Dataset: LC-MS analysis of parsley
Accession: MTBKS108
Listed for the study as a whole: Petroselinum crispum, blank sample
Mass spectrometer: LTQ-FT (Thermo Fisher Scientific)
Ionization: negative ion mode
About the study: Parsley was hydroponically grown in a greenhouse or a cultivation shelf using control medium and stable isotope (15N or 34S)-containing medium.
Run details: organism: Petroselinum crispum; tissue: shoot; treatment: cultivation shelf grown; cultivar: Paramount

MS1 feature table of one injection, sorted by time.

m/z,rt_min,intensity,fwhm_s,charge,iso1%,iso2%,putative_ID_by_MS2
651.1554,47.60,2.3e6,15,1,26,4,
607.1667,47.64,1.3e5,14,1,24,-,
605.1511,47.68,2.4e6,51,1,25,-,
883.2520,47.68,2.1e5,13,2,75,-,
1208.3286,47.68,2.0e5,13,2,114,-,
719.1827,47.68,1.5e5,13,1,39,-,
976.2218,47.73,2.4e5,44,-,-,-,
1299.2326,47.87,4.2e5,31,1,46,20,
843.1052,47.87,1.4e5,97,-,-,-,
1299.2891,47.91,8.4e6,24,1,64,25,
562.9556,47.91,1.3e5,97,-,-,-,
974.2146,48.12,2.7e6,40,2,93,-,
649.1395,48.19,1.4e7,44,1,25,4,
1299.7919,48.19,8.1e5,40,1,42,-,
999.2989,48.22,1.5e5,13,1,48,20,
1065.3109,48.26,3.8e5,20,1,48,22,
989.2217,48.34,6.9e5,11,2,111,-,
1314.2959,48.34,2.5e5,14,2,134,-,
1095.3218,48.38,1.5e5,11,1,56,27,
1329.3012,48.41,2.3e6,13,1,67,25,
1329.8047,48.41,3.5e5,11,1,37,8,
1004.2275,48.45,4.9e5,17,2,101,-,
596.2140,48.45,2.7e5,19,1,30,7,
1344.3091,48.45,2.5e5,17,2,139,-,
1276.3757,48.48,1.7e5,15,1,65,25,
1359.3105,48.52,3.9e6,28,1,67,31,
635.1617,48.52,1.1e6,52,1,27,5,
1359.8160,48.52,1.8e5,15,1,40,-,
1077.2757,48.58,2.9e5,12,1,57,20,
1125.3684,48.58,1.3e5,12,1,48,-,
1362.3220,48.62,3.9e5,30,1,23,7,
873.3402,48.62,2.0e5,11,1,36,8,
491.2135,48.62,1.6e5,15,1,30,-,
427.1246,48.73,2.7e5,21,-,-,-,
1107.2822,48.77,4.2e6,25,1,49,17,
855.2557,48.77,4.1e6,17,1,36,9,
383.1346,48.77,1.0e6,21,1,18,2,
429.1403,48.77,1.4e5,21,1,19,-,
1019.2326,48.88,2.7e5,38,2,103,-,
679.1501,48.91,1.0e7,50,1,26,5,
1105.4161,48.98,6.9e5,18,1,60,23,
677.2810,49.04,4.6e6,14,1,29,5,
1357.4423,49.07,3.2e5,18,1,70,32,
640.2039,49.10,1.4e5,20,1,36,-,
1329.3026,49.17,1.8e5,17,1,60,32,
491.2134,49.20,2.7e5,16,1,24,-,
1415.3027,49.20,2.2e5,11,1,79,33,
511.1458,49.34,2.1e5,20,1,25,-,
675.2670,49.34,1.3e5,19,1,39,-,
735.1397,49.37,6.2e6,17,1,30,6,
647.1614,49.37,4.6e5,19,1,31,6,
605.1515,49.48,1.8e5,54,1,32,6,
709.1985,49.54,1.6e5,12,1,30,8,
649.1402,49.58,8.9e5,52,1,27,-,
493.2287,49.61,1.2e6,16,1,19,2,
821.2139,49.61,5.1e5,16,1,40,11,
447.2236,49.61,1.4e5,18,1,24,-,
1097.3737,49.61,1.4e5,18,1,54,21,
467.2134,49.64,1.7e5,16,1,24,-,
691.1509,49.82,1.3e5,18,1,26,-,
613.2500,49.87,2.8e5,14,1,26,5,
269.0455,49.94,1.6e5,8,-,-,-,
473.1088,50.07,8.3e5,21,1,20,3,
1253.2521,50.07,1.4e5,20,1,64,24,
1035.2025,50.11,5.2e6,14,1,47,13,
517.0985,50.11,1.6e6,21,-,-,-,
563.1043,50.11,6.8e5,21,1,24,4,
776.1516,50.11,3.5e5,14,2,78,-,
1129.3637,50.14,4.6e5,13,1,51,17,
1167.2496,50.14,2.3e5,23,1,53,-,
611.2549,50.18,2.1e6,17,1,22,4,
765.1520,50.18,4.0e5,23,1,34,8,
1071.3206,50.18,2.1e5,17,1,44,18,
965.3323,50.22,1.6e5,13,1,50,15,
553.2137,50.29,8.7e5,15,1,20,3,
509.2241,50.29,1.4e5,19,1,22,-,
493.2285,50.51,1.5e6,14,1,20,1,
469.2290,50.51,2.7e5,20,1,20,-,
987.4663,50.51,1.8e5,10,1,47,13,
1011.3358,50.51,1.7e5,14,1,52,16,
635.2550,50.62,7.8e5,16,1,27,5,
735.1769,50.65,5.1e5,16,1,30,7,
1065.2173,50.65,2.0e5,14,1,57,22,
677.1718,50.69,2.4e5,20,1,29,7,
481.2292,50.78,1.4e5,29,1,21,-,
613.2499,50.84,2.7e5,14,1,28,5,
675.2660,50.88,9.1e5,15,1,31,6,
591.1929,50.96,3.2e5,16,1,24,-,
547.1086,51.04,1.9e6,18,1,23,3,
1095.2263,51.04,1.2e6,13,1,55,18,
503.1196,51.04,3.5e5,22,1,27,2,
1197.2598,51.04,1.6e5,20,1,60,23,
469.2289,51.21,4.1e5,16,1,18,-,
599.1981,51.21,1.3e5,21,1,26,-,
855.1991,51.34,1.5e5,13,1,43,10,
483.2447,51.47,1.9e5,12,1,23,4,
493.2285,51.55,1.6e6,22,1,20,2,
447.2235,51.58,2.3e5,20,1,24,-,
917.4602,51.61,2.5e5,12,1,38,15,
423.2231,51.72,3.5e6,15,1,18,1,
1073.3735,51.72,3.6e5,19,1,52,19,
971.3412,51.72,2.6e5,15,1,43,12,
459.2002,51.72,1.7e5,19,1,24,32,
469.2284,51.75,1.4e7,15,1,16,1,
893.4593,51.75,1.4e6,13,1,38,10,
1173.4255,51.75,7.6e5,13,1,55,23,
486.2193,51.75,5.1e5,19,1,18,2,
1115.3840,51.75,2.0e5,13,1,61,19,
651.1564,51.75,1.6e5,17,1,31,-,
749.1932,51.79,4.7e5,20,1,34,7,
1003.4610,51.86,4.6e5,14,1,45,14,
821.3811,51.86,2.4e5,14,1,39,9,
579.2290,51.92,1.2e6,13,1,23,3,
535.2395,51.92,1.7e5,15,1,22,3,
447.2236,51.98,1.5e5,17,1,19,-,
493.2287,52.01,8.4e5,17,1,20,2,
719.2179,52.04,1.2e6,13,1,30,6,
693.1662,52.14,5.0e5,16,1,30,7,
637.2709,52.21,4.0e5,15,1,27,5,
825.1871,52.35,5.5e5,16,1,36,9,
649.1402,52.39,3.2e5,154,-,-,-,
791.2039,52.39,1.6e5,16,1,37,11,
531.1806,52.58,1.5e5,14,1,26,4,
795.1771,52.62,3.7e5,16,1,37,9,
847.2300,52.70,1.6e5,18,1,39,11,
639.2501,52.74,1.7e5,21,1,27,7,C35H38F3N2O4S-
493.2288,52.81,2.9e5,14,1,19,-,
625.2708,52.93,1.6e5,16,1,27,5,
1019.3035,53.15,3.9e5,14,1,49,15,
633.1456,53.26,2.8e5,15,1,29,-,
469.2288,53.33,2.8e5,15,1,20,2,
573.2552,53.33,1.5e5,14,1,27,4,
573.1248,53.58,2.4e5,24,1,27,5,
483.2446,53.77,2.3e5,27,1,20,2,
653.1506,53.84,1.3e5,18,1,34,7,
761.2295,53.92,2.4e5,16,1,38,7,
805.2179,53.95,4.2e6,16,1,38,8,
541.2503,53.99,1.3e5,18,1,26,3,
507.1871,54.32,2.0e5,17,1,25,-,
471.1294,54.42,4.4e5,20,1,22,2,
623.1398,54.46,5.0e5,17,1,26,5,
949.3346,54.46,1.9e5,17,1,46,13,
835.2297,54.61,2.7e5,15,1,37,9,
483.2442,54.72,8.6e5,17,1,19,1,
437.2390,54.72,1.7e5,21,1,20,-,
555.2653,54.93,8.8e5,12,1,23,3,
699.2502,55.03,1.7e5,17,1,27,7,
1067.4000,55.03,1.2e5,10,1,54,18,
615.1710,55.14,1.5e6,24,1,27,4,
513.1404,55.14,4.1e5,26,-,-,-,
577.2867,55.14,1.4e5,16,1,24,7,
1173.3110,55.18,3.2e5,18,1,61,23,
949.3356,55.22,3.0e5,14,1,43,14,
557.1293,55.30,8.3e6,26,1,25,3,
1115.2679,55.30,1.2e6,22,1,57,19,
995.3779,55.37,4.1e5,15,1,47,16,
1029.2689,55.37,3.7e5,15,1,50,16,
471.1295,55.43,4.4e5,19,1,20,2,
483.2448,55.43,3.9e5,19,1,21,3,
555.2655,55.61,4.1e5,13,1,21,-,
629.2613,55.75,1.4e5,16,1,36,-,
1015.3472,55.83,4.4e5,12,1,52,17,
615.1568,55.91,1.5e5,20,-,-,-,
615.1711,55.95,2.9e7,22,1,31,5,
1231.3478,56.03,1.6e7,13,1,64,22,
1232.2985,56.03,1.3e5,15,1,36,-,
1087.3127,56.06,1.1e6,19,1,54,19,
471.1301,56.10,5.9e5,30,1,24,-,
1173.3076,56.13,2.3e7,11,1,60,21,
1144.2896,56.16,1.3e5,12,2,73,-,
995.3783,56.18,1.3e5,14,1,57,-,
1423.3645,56.22,1.5e5,12,2,163,-,
519.2147,56.25,1.4e5,46,1,35,-,
748.6499,56.25,1.3e5,39,-,-,-,
1124.1283,56.25,1.3e5,42,-,-,-,
1029.2712,56.29,1.3e6,21,1,63,19,
562.9556,56.29,1.8e5,46,-,-,-,
1120.6271,56.29,1.4e5,39,-,-,-,
561.1994,56.29,1.3e5,46,-,-,-,
562.0761,56.29,1.3e5,44,-,-,-,
747.0954,56.29,1.2e5,46,-,-,-,
557.1300,56.33,3.4e7,37,-,-,-,
1116.2257,56.33,8.7e5,25,1,28,5,
1115.1685,56.33,2.2e5,26,1,53,19,
517.7205,56.33,1.6e5,46,-,-,-,
559.1367,56.37,1.1e6,38,1,18,-,
514.1444,56.37,4.6e5,37,-,-,-,
557.1190,56.37,3.0e5,29,-,-,-,
557.1440,56.37,1.6e5,32,-,-,-,
223.0606,56.37,1.5e5,25,-,-,-,
1115.2660,56.41,6.5e7,26,1,62,22,
843.1054,56.41,2.0e5,44,-,-,-,
614.7443,56.41,1.7e5,46,-,-,-,
750.2108,56.41,1.6e5,46,-,-,-,
612.6508,56.41,1.6e5,46,-,-,-,
962.2563,56.41,1.4e5,48,-,-,-,
560.3254,56.41,1.4e5,44,-,-,-,
1115.2221,56.45,2.7e6,24,-,-,-,
1115.1977,56.45,1.2e6,24,1,26,8,
964.8366,56.45,1.7e5,46,-,-,-,
516.9766,56.45,1.4e5,46,-,-,-,
967.4305,56.45,1.3e5,48,-,-,-,
959.6896,56.45,1.2e5,48,-,-,-,
1115.7735,56.49,8.0e5,24,1,28,-,
677.0268,56.49,1.2e5,46,-,-,-,
513.1409,56.53,1.6e6,37,-,-,-,
1394.3450,56.53,6.5e5,28,2,139,-,
836.2017,56.57,5.9e5,28,2,92,-,
1187.4003,56.74,1.4e5,13,1,70,29,
471.1294,56.94,6.1e5,18,1,21,2,
831.2345,56.98,6.0e5,16,1,38,10,
557.1872,57.02,1.3e5,16,1,26,4,
1189.2692,57.17,1.3e5,20,1,61,23,
615.1714,57.70,2.0e5,26,1,29,6,
471.1290,57.93,2.1e6,21,1,20,2,
943.2661,57.93,4.6e5,16,1,50,16,
577.2289,58.12,2.0e5,15,1,26,4,
733.1964,58.22,1.2e6,15,1,29,5,
689.2080,58.22,2.0e5,15,1,30,5,
661.2869,58.26,4.9e5,15,1,29,5,
663.2288,58.60,1.7e5,16,1,27,6,
615.1708,58.64,8.0e5,25,1,27,4,
643.2767,59.14,1.8e5,16,1,31,6,
557.1291,59.26,1.1e6,27,1,25,3,
513.1400,59.29,2.3e5,30,1,24,3,
1115.2675,59.70,1.7e5,62,1,54,19,
643.2760,60.19,3.1e6,17,1,34,6,
807.4016,60.52,1.3e5,12,1,37,9,
855.3858,61.36,1.4e5,15,1,39,11,
329.2331,61.86,1.9e5,42,1,16,2,
693.3320,65.05,7.3e5,15,1,27,5,
721.3636,71.57,1.7e6,20,1,34,6,
531.2803,72.74,3.0e6,18,1,25,3,
548.2712,72.74,1.4e5,19,1,23,3,
721.3643,72.92,3.2e5,16,1,34,8,
251.0711,72.96,1.3e6,12,1,13,2,
251.0711,73.15,2.0e6,21,1,12,1,
503.1495,73.15,1.0e6,21,1,30,5,
531.2805,73.88,2.1e5,20,1,25,3,
727.2375,75.43,8.5e5,20,1,36,8,
723.3787,75.82,5.1e5,18,1,31,7,
723.3796,77.29,1.4e5,18,1,32,8,
533.2961,77.38,3.8e5,21,1,25,2,
562.3143,78.16,1.7e5,24,1,25,3,
476.2775,78.47,5.4e5,23,1,20,2,
699.3793,78.96,1.4e6,20,1,31,5,
476.2775,79.84,8.5e5,21,1,20,1,
559.3116,80.48,5.6e5,18,1,26,3,
699.3789,80.78,4.2e5,18,1,27,5,
709.2277,81.82,1.3e5,15,1,39,10,
431.2432,82.49,1.1e6,24,1,21,2,
564.3297,82.86,7.2e5,25,1,24,3,
431.2435,83.27,2.3e5,25,1,21,2,
452.2777,84.21,6.8e5,23,1,18,1,
564.3298,84.63,1.3e6,32,1,23,3,
561.3276,85.59,1.5e5,21,1,27,4,
685.3792,88.61,1.6e5,24,1,34,6,
540.3299,93.36,4.8e5,71,1,22,-,
513.3064,93.89,3.2e5,19,1,25,2,
679.4053,94.46,2.4e5,37,1,37,7,
725.4103,94.59,2.9e5,37,1,36,7,
737.4105,95.22,1.8e5,19,1,36,7,
919.5191,98.88,4.0e5,22,1,53,15,
544.9660,100.34,3.3e5,27,1,9,1,
807.4896,101.24,2.5e5,12,1,43,10,
807.4898,101.91,1.9e5,15,1,43,9,
491.3225,101.95,1.8e5,12,1,24,2,
481.2939,101.95,1.6e5,12,1,22,29,
563.3226,102.11,1.4e5,12,1,28,4,
847.5006,102.40,1.4e5,27,1,53,-,
605.2405,102.44,1.3e5,12,1,34,5,
453.2710,102.61,1.4e5,133,1,16,5,
953.5470,104.32,1.8e6,21,1,55,17,
943.5188,104.37,2.8e5,26,1,51,27,
970.5381,104.37,1.5e5,21,1,52,15,
763.4631,104.92,2.1e5,10,-,-,-,
635.1611,105.19,1.9e5,9,1,26,5,
